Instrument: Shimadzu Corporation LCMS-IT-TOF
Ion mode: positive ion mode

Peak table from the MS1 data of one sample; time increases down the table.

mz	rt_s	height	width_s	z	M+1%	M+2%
614.488	1178	6.3e4	9	-	-	-
272.195	1178	3.3e4	14	-	-	-
575.418	1179	3.0e4	7	-	-	-
512.416	1180	9.0e4	6	-	-	-
483.394	1180	3.0e4	8	-	-	-
817.605	1181	2.8e5	13	-	-	-
413.265	1181	2.8e5	13	-	-	-
840.581	1181	2.4e4	5	-	-	-
527.442	1182	4.4e4	10	-	-	-
424.355	1183	3.0e4	7	-	-	-
487.356	1184	1.2e5	22	-	-	-
374.301	1184	3.7e4	27	-	-	-
812.560	1184	1.7e4	11	-	-	-
339.344	1185	3.5e4	9	-	-	-
158.969	1186	2.3e4	7	-	-	-
818.610	1187	1.6e5	25	1	54	-
304.298	1189	1.2e5	6	-	-	-
355.279	1189	8.5e4	8	-	-	-
430.917	1190	5.5e4	25	-	-	-
438.370	1190	3.8e4	11	-	-	-
526.430	1192	1.0e5	7	-	-	-
158.962	1192	3.2e4	9	-	-	-
531.380	1193	6.7e4	24	-	-	-
321.318	1194	5.6e4	7	-	-	-
840.581	1196	4.4e4	16	-	-	-
385.285	1197	6.2e4	10	-	-	-
338.973	1197	2.4e4	11	-	-	-
457.351	1198	8.9e4	17	-	-	-
369.297	1198	6.3e4	22	-	-	-
816.601	1198	2.7e4	7	-	-	-
304.300	1199	1.1e5	14	-	-	-
496.420	1199	6.3e4	12	-	-	-
272.195	1199	4.6e4	13	-	-	-
540.441	1199	4.1e4	23	-	-	-
566.896	1200	3.0e4	8	-	-	-
468.388	1202	1.1e5	8	-	-	-
362.919	1202	9.8e4	7	-	-	-
378.327	1202	3.3e4	11	-	-	-
306.256	1202	3.0e4	19	-	-	-
457.342	1203	8.9e4	8	-	-	-
294.940	1203	8.1e4	21	-	-	-
438.378	1203	7.6e4	9	-	-	-
374.312	1203	2.3e4	12	-	-	-
501.378	1204	8.0e4	7	-	-	-
556.442	1204	2.7e4	7	-	-	-
430.908	1206	1.3e5	21	-	-	-
794.585	1206	6.0e4	10	-	-	-
817.607	1207	2.5e5	29	-	-	-
526.432	1207	1.3e5	17	-	-	-
531.391	1207	4.9e4	41	-	-	-
498.908	1207	2.6e4	6	-	-	-
570.467	1208	1.1e5	6	-	-	-
441.299	1208	4.7e4	20	-	-	-
615.491	1208	2.3e4	9	-	-	-
399.303	1209	1.3e5	23	-	-	-
430.916	1209	5.8e4	7	-	-	-
385.285	1209	4.3e4	8	-	-	-
584.483	1210	2.7e4	7	-	-	-
443.332	1211	1.8e5	59	-	-	-
614.475	1211	3.5e4	8	-	-	-
501.367	1212	3.2e4	23	-	-	-
355.279	1213	9.6e4	10	-	-	-
226.953	1213	4.7e4	16	-	-	-
498.896	1213	3.7e4	31	-	-	-
430.907	1215	1.3e5	4	-	-	-
840.595	1215	2.8e4	35	-	-	-
838.571	1215	2.0e4	8	-	-	-
362.923	1216	1.8e5	28	-	-	-
818.605	1216	1.6e5	27	-	-	-
413.319	1216	4.0e4	5	-	-	-
243.937	1216	3.7e4	6	-	-	-
339.344	1218	5.3e4	17	-	-	-
304.298	1219	1.5e5	34	-	-	-
390.294	1219	2.3e4	9	-	-	-
399.301	1220	1.4e5	7	-	-	-
452.385	1220	3.3e4	21	-	-	-
414.269	1221	5.8e4	18	-	-	-
566.895	1221	4.2e4	15	-	-	-
482.393	1221	3.8e4	7	-	-	-
790.563	1221	2.0e4	5	-	-	-
158.969	1222	4.4e4	16	-	-	-
816.587	1223	1.2e5	17	-	-	-
556.442	1224	3.3e4	18	-	-	-
487.363	1225	1.5e5	10	-	-	-
374.302	1225	4.2e4	17	-	-	-
385.275	1225	2.9e4	7	-	-	-
900.600	1226	1.8e5	7	-	-	-
794.583	1228	3.5e4	6	-	-	-
399.301	1229	1.0e5	15	-	-	-
614.474	1229	2.8e4	5	-	-	-
429.315	1231	5.5e4	8	-	-	-
513.410	1231	2.7e4	13	-	-	-
468.386	1232	6.4e4	8	-	-	-
540.441	1232	3.8e4	34	-	-	-
755.509	1232	2.7e4	12	-	-	-
413.319	1233	4.5e4	12	-	-	-
487.360	1234	1.4e5	11	-	-	-
794.596	1234	4.7e4	4	-	-	-
305.297	1234	3.0e4	12	-	-	-
830.538	1234	2.9e4	13	-	-	-
